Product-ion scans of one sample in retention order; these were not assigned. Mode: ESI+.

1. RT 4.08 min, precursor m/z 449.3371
59.0633 999
415.3556 740
449.3336 479
391.2829 217
415.2113 111
415.2678 63
279.1612 60
397.3459 57
255.0027 56
338.3056 52

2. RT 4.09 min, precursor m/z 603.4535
603.4516 999
415.3441 550
449.3309 350
527.3878 157
59.0632 155
449.0281 118
545.3948 106
391.2893 68
338.3061 53
397.3457 52

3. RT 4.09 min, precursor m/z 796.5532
796.5451 999
184.0730 152
603.4482 108
778.5209 71
415.3334 27
449.3349 25
655.4887 18
637.4836 17
613.4711 12
527.3838 12

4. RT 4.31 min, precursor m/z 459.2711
459.2750 999
377.2723 738
395.2855 159
418.3001 30

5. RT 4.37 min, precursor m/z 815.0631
603.0286 999
621.0397 927
797.0574 683
815.0694 490
445.0222 383
427.0109 231
184.0729 105
796.5493 57

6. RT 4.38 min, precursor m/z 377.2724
377.2741 999
274.9735 167
256.9637 146
314.9826 62
339.3244 41
253.1632 28
316.9988 26
356.3505 21
195.0349 19
294.2115 18

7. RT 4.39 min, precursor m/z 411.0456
217.0183 999
377.2748 239
411.0497 134
395.2833 49

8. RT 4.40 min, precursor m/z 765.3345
756.5492 999
765.3284 129
184.0739 104
445.0240 67
615.4971 53
427.0116 41

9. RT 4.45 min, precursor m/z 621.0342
621.0396 999
312.3267 774
445.0223 673
603.0306 513
427.0120 335
342.9194 135
360.9304 87
324.9046 57
269.0034 57
250.9915 51

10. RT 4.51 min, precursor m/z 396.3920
59.0635 999
360.3250 479
385.2767 466
385.3496 132
367.3399 88
344.3523 73

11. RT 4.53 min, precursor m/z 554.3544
436.3109 999
217.0177 642
394.3016 596
376.2905 186
554.3527 100
392.2850 74
435.3499 57
374.2720 43

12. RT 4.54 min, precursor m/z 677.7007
339.3457 999
338.3430 515
340.3493 492
217.0181 221
436.3124 207
394.3008 111
322.3193 104
617.1783 79
323.3228 65
554.3555 65

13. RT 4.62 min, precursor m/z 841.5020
841.5023 999
505.2334 216
457.2337 115
184.0732 68
407.2572 41
823.5591 40
782.5036 27
337.2749 25
385.2737 20
658.5107 13

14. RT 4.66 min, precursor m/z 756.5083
756.5161 999
433.4040 164
615.4961 127
184.0733 106
626.4635 40
573.4163 26
738.5037 21
597.4841 11
609.4395 10
754.1346 7

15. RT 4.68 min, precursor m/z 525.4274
385.2766 999
525.4283 272
385.3451 191
59.0633 159
367.3371 149
385.2109 87

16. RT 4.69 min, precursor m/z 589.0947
395.0733 999
385.2753 400
201.0438 338
219.0544 260
525.4236 216
525.3840 94
524.9810 74
525.2926 64
367.3372 61
525.2098 60

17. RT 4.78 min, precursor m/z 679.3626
679.3627 999
621.3120 858
594.4506 471
621.0396 420
509.1820 298
445.0234 280
603.0312 246
565.2486 164
59.0633 121
453.1196 88

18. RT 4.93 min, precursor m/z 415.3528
415.3561 999
151.0751 772
239.1409 500
191.1060 234
177.0893 178
197.0926 162
149.0953 141
163.0737 113
219.1378 103
165.0862 94

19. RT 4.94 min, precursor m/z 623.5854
445.3662 999
623.5811 562
417.3730 208
286.2514 145
427.3546 144
403.3578 140
385.3462 140
399.3651 127
59.0634 118
415.3557 97

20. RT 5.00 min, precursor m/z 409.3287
195.0358 999
151.0747 843
391.3280 817
165.0911 729
350.9904 525
177.0902 481
373.3095 456
191.1062 428
265.1837 336
307.2307 336

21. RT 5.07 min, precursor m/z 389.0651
195.0365 999
371.0543 197
116.9687 115
389.0637 59

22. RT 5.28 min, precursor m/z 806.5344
701.5584 999
184.0737 471
665.5150 248
623.5035 54

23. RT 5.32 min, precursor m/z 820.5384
820.5448 999
575.5001 551
760.5157 317
723.5392 261
760.5737 201
184.0732 139
664.4669 58
702.5543 43
761.4653 42
619.4781 38

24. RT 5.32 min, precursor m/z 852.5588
820.5436 999
852.5507 990
575.5021 249
184.0729 214
760.5114 89
760.5770 82
723.5402 73
834.5953 64
761.4745 55

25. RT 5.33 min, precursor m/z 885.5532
625.5168 999
885.5458 467
872.7671 342
852.5493 253
575.5026 157
872.5779 110
339.2901 101
599.5031 91
820.5474 78
700.5396 68

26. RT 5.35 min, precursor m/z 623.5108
623.5028 999
445.3683 388
445.3346 64
445.2749 53
371.0619 46
195.0386 41
165.0887 40
403.3602 38
289.2902 36
417.3682 30

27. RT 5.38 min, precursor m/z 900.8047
782.5461 999
900.7994 746
601.5170 315
641.5119 302
776.5706 217
603.5347 190
754.5372 82
184.0738 60
883.7799 42

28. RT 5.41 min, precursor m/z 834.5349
834.5293 999
649.5196 937
810.5239 866
625.5187 847
616.1758 812
810.2055 482
669.4891 109
339.2920 78
790.5432 59
557.1630 41

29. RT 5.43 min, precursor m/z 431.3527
237.0825 999
195.0361 666
366.3738 500
167.0695 411
165.0908 381
166.0938 325
151.0751 100
167.0968 98
349.3448 77
207.1016 77

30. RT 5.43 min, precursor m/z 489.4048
431.3725 999
489.4038 816
59.0633 484
447.3483 223
195.0353 166
237.0826 143
447.3804 140
149.0221 95
429.3726 67
167.0713 61

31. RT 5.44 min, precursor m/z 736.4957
704.5229 999
184.0728 294
575.5023 243

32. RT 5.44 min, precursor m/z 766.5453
766.5390 999
575.5029 719
704.5217 403
184.0731 273
764.5243 270
623.4989 53
577.5087 53
747.5107 45

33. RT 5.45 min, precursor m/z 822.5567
822.5507 999
792.5176 623
637.5192 585
385.2738 289
184.0734 72
310.2750 51
763.4832 39
766.5378 38

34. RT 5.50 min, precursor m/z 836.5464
826.5359 999
836.5480 581
651.5330 427
778.5374 325
643.4680 160
804.5541 154
767.4611 137
184.0726 69
808.5848 49

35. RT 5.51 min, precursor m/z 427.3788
185.1167 999
203.1285 452
315.2504 354
297.2418 265
232.9930 258
139.1116 220
269.0110 201
59.0673 175
165.0885 158
410.4140 155

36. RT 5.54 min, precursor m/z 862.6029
804.5533 999
862.6037 269
854.5700 189
184.0732 154
802.5364 81

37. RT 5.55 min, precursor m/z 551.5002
551.5024 999
451.3822 268
279.2018 176
165.0914 117
451.3004 89
451.3663 89
409.3345 85
408.9779 85
207.1426 81
151.0753 77

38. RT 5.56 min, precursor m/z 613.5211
613.5190 999
601.5201 408
327.2887 129
551.5056 73

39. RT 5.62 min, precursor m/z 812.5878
754.5372 999
776.5209 562
627.5322 283
184.0731 272
593.4553 85
717.4468 76
618.1795 58
730.5370 51
671.5031 49

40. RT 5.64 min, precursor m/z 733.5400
692.5216 999
733.5479 611
184.0728 481
383.3300 81
185.0760 54

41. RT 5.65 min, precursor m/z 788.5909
730.5378 999
621.4884 344
762.5072 316
788.5881 286
752.5187 206
184.0731 182
647.5038 92
577.5200 43

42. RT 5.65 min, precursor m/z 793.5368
730.5399 999
184.0731 839
788.5343 155
788.5975 149
621.4871 148
385.2752 140
762.5051 125
339.2897 102
752.5152 99
647.5079 96

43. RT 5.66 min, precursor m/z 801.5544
793.5508 999
792.5527 602
801.5616 454
730.5377 252
184.0734 234
219.1736 218
788.5227 47

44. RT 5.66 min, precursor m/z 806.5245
804.5530 999
184.0736 533
185.0759 41

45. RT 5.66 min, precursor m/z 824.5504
806.5610 999
824.5544 361
804.5515 251
639.5350 214
184.0732 150

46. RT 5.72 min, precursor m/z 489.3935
429.3691 999
177.0902 436
165.0927 283
233.1548 198
149.0944 196
289.2115 162
359.2909 131
401.3708 104
137.0952 101
373.3030 100

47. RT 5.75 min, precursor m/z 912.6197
854.5692 999
652.5383 558
184.0734 120
651.5347 98
718.5405 40

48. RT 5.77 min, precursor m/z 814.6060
756.5527 999
814.6031 174
184.0736 133
718.5383 63

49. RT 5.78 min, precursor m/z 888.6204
830.5690 999
888.6216 211
651.5344 164
184.0738 118
628.5381 116

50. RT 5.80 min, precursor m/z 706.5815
706.5825 999
627.5342 412
184.0737 277
185.0770 124
186.0784 96
341.3058 69

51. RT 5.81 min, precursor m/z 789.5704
706.5837 999
648.5066 712
604.5388 563
184.0739 327
627.5334 122
185.0769 110
186.0775 85
705.5841 74
647.5032 67
603.5354 65

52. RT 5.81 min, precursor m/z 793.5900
184.0735 999
185.0764 97

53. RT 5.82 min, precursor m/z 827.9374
793.5564 999
184.0733 228
792.5507 120

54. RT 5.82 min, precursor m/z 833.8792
793.5565 999
184.0734 430
827.5983 175
185.0768 132
792.5505 113
186.0783 71
809.5873 52
769.5563 42

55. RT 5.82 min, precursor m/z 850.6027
653.5418 999
780.5546 662
651.5344 372
838.5507 277
792.5526 236
652.5356 216
184.0739 213

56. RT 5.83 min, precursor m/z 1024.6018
880.5819 999
603.5339 960
830.5686 763
1024.6027 181
184.0734 176
863.5567 105
651.5328 58
653.5436 48
792.5541 46
780.5496 44

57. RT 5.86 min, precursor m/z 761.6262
744.5538 999
703.5746 699
577.5183 506
184.0729 400
738.5061 83
761.6248 69
597.4874 66
725.5485 50

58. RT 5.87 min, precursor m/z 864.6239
806.5687 999
184.0731 261
864.6194 156

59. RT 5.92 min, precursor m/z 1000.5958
806.5688 999
785.5790 801
1000.5977 267
184.0731 215
185.0771 42

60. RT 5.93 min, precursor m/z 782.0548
184.0727 999
609.4868 448
750.5058 412
703.5724 373
720.4962 101
185.0752 98
720.5453 58

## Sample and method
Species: Rattus norvegicus
Preparation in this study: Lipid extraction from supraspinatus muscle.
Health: rotator cuff tear
Time: 60 days after surgery
Setting: left shoulder
Material: supraspinatus muscle
Study: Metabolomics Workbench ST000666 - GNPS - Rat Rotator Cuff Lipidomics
